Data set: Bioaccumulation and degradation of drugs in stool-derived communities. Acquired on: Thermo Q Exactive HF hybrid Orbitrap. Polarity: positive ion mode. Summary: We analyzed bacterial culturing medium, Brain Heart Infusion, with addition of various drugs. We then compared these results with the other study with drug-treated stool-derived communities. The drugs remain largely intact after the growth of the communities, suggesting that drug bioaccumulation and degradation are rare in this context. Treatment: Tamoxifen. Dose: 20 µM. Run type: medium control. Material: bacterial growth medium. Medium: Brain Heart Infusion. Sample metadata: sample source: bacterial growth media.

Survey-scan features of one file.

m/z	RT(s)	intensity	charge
102.0552	143	1.2e6	-
417.2335	143	1.0e6	-
313.1436	143	9.9e5	-
199.1078	143	9.3e5	-
689.4342	143	8.7e5	-
539.3178	143	8.6e5	-
200.1644	143	8.0e5	-
204.1230	143	7.8e5	-
275.1714	143	4.2e6	-
553.2984	143	3.7e6	1
329.1818	143	3.5e6	-
821.4389	143	1.9e6	-
104.0708	143	1.9e6	-
281.1496	143	1.9e6	-
130.0864	143	1.3e6	-
117.7277	144	4.3e6	-
249.1268	144	3.8e6	-
257.1475	144	2.8e6	-
236.1622	144	2.2e6	-
140.0682	144	2.1e6	-
117.7255	144	1.4e6	-
198.1236	144	8.4e5	-
443.2863	144	2.8e6	-
118.4493	144	1.5e6	-
527.3188	144	1.4e6	-
371.1925	144	1.0e6	-
97.0763	145	1.5e6	-
62.0606	145	4.0e6	-
292.1656	145	3.8e6	-
70.0656	145	2.4e6	-
614.3061	145	2.2e6	-
635.3397	146	4.2e6	-
326.1477	146	3.5e6	-
600.2460	146	3.0e6	1
300.1916	146	1.8e6	-
371.2289	146	1.0e6	-
64.0381	146	9.2e5	-
208.1808	146	4.3e6	-
224.1394	146	2.4e6	-
805.3909	146	2.4e6	1
389.2397	146	1.9e6	-
243.1088	146	1.8e6	-
518.2644	146	1.5e6	-
510.3291	146	1.5e6	-
673.2952	146	1.5e6	-
145.0973	146	1.2e6	-
399.2601	146	9.8e5	-
383.2291	146	9.6e5	-
352.1866	146	7.2e5	-
751.3658	146	7.1e5	-
877.4042	146	7.1e5	-
159.0764	146	6.1e5	-
747.3383	147	2.9e6	-
276.1343	147	2.6e6	-
417.2133	147	2.0e6	1
146.0812	147	1.8e6	-
419.7264	147	1.7e6	-
450.2452	147	1.5e6	-
254.1612	147	1.4e6	-
87.0267	147	1.3e6	-
100.0760	147	1.3e6	-
141.0820	147	1.2e6	-
345.2132	147	1.1e6	-
736.4293	147	1.0e6	2
366.2026	147	9.7e5	-
486.2926	147	8.9e5	-
314.2075	147	8.6e5	-
353.0288	147	6.7e5	-
172.1080	147	6.1e5	-
442.2658	147	5.9e5	-
304.1507	147	4.2e5	-
205.0970	147	3.9e5	-
796.3640	147	2.5e6	1
553.3343	147	2.2e6	1
242.1135	147	2.1e6	-
61.0113	147	1.2e6	-
814.4554	147	1.1e6	1
401.2873	147	1.1e6	-
357.1768	147	1.1e6	-
415.2549	147	9.5e5	-
157.1021	147	8.7e5	-
382.2450	147	7.7e5	-
112.1033	147	7.7e5	-
166.0533	147	7.0e5	-
447.2270	147	6.5e5	-
238.1550	147	6.1e5	-
303.1550	147	5.7e5	-
661.8717	147	5.6e5	-
330.2136	147	5.2e5	-
275.1028	147	4.4e5	-
195.1606	147	2.8e6	-
221.0920	147	1.4e6	-
306.1468	147	1.2e6	-
326.7053	147	7.3e5	-
364.1884	147	5.6e5	-
370.1737	147	5.5e5	-
74.0605	147	4.4e5	-
297.1554	147	4.4e5	-
155.0815	148	1.1e6	-
698.4081	148	1.1e6	1
